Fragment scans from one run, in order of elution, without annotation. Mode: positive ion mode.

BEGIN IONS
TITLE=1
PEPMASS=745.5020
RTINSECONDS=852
171.1003 76
194.9968 69
206.1333 72
206.1418 76
306.9313 80
342.2240 87
429.1094 155
445.2797 145
480.3142 271
501.3410 90
505.3289 76
609.4588 155
631.5439 72
680.9170 69
717.4789 83
720.7827 108
740.5001 72
745.5065 999
END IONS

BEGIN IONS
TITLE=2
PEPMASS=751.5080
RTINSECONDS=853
196.2193 54
215.0886 48
287.0860 61
291.1627 68
300.1641 66
450.2441 41
528.6866 77
529.6309 45
579.3907 45
623.4128 68
626.5497 43
665.9560 256
679.4573 45
688.5926 41
705.4609 45
705.5905 41
709.4695 75
751.5100 999
END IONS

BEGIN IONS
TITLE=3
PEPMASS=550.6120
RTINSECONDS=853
137.1395 594
215.0547 621
226.2521 729
281.3048 999
378.2678 540
451.3997 486
491.1520 486
510.3734 567
533.4329 594
END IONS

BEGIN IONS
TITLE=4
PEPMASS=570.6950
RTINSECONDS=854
89.0615 205
133.0888 828
134.0870 224
221.1378 185
239.1418 175
290.2807 331
309.1823 185
352.7266 195
370.3040 253
444.4640 185
449.2108 195
485.3939 205
515.3771 185
530.4708 999
534.3253 292
549.7123 321
552.4128 224
554.1774 214
END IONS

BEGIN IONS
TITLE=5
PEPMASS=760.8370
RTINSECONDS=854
99.1124 226
117.0876 151
134.0854 159
205.1940 151
231.0665 268
428.2947 217
457.1219 217
494.2766 151
505.1119 209
621.4125 167
630.4962 151
645.5283 243
714.4642 159
720.0358 301
720.4953 234
742.6599 167
756.4721 209
760.8317 999
END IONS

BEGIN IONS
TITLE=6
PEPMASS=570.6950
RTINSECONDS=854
133.0887 812
177.1118 500
283.1849 479
309.1644 437
318.0154 395
321.2368 375
365.1916 395
371.2285 375
403.1075 395
445.3076 895
471.5148 437
482.3374 583
484.8005 375
508.7220 500
530.4770 999
533.3391 437
END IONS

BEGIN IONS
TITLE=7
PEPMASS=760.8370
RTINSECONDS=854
221.0851 309
241.1795 264
323.1894 382
363.9090 631
380.2389 264
381.0692 309
448.1454 264
510.8301 411
516.6756 573
593.2780 264
628.8157 353
715.4727 264
716.4243 294
716.4579 264
760.8481 999
END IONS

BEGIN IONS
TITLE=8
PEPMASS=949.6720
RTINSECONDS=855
179.1297 67
495.3186 55
591.3965 55
631.7749 80
808.5847 53
864.6349 58
880.0704 86
914.7341 58
949.6832 999
END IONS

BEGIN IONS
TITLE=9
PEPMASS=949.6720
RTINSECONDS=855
199.0932 48
325.1213 53
383.1943 50
452.3913 48
505.3463 53
565.4037 87
631.4439 64
634.4359 151
675.4813 58
697.9589 64
707.9269 74
723.4701 48
816.5828 56
849.7774 48
879.7746 53
917.6696 61
949.6606 999
END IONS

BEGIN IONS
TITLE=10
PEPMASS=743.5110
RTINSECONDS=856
99.0839 376
117.0913 420
175.1391 666
215.1485 434
228.8115 376
247.8191 623
248.1565 405
286.8615 537
291.2192 347
307.1800 347
371.2550 999
409.2604 653
496.3260 376
526.3546 507
582.3806 362
618.4114 405
641.4430 535
715.4560 550
END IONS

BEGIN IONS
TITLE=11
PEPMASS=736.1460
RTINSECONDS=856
59.0486 112
117.0902 107
145.0669 112
239.1603 128
313.3126 118
353.3428 107
382.8679 519
420.2793 144
463.8162 176
600.7660 128
607.3793 112
631.0439 134
640.4290 160
662.4471 134
691.5168 123
694.4838 139
720.6270 128
736.1415 999
END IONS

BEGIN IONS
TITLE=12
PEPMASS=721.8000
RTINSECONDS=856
149.0224 310
242.1039 465
300.7740 310
319.2626 344
409.3145 379
441.3001 534
458.2035 396
541.3480 465
548.3445 310
565.3290 310
664.4354 431
676.3865 327
680.4174 379
703.3913 344
704.6217 327
707.7419 999
720.0300 344
END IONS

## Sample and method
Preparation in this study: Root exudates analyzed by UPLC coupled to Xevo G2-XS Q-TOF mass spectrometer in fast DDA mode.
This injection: run type: pooled QC
Data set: CoverCrop RootExudates LCMS/MS DDA
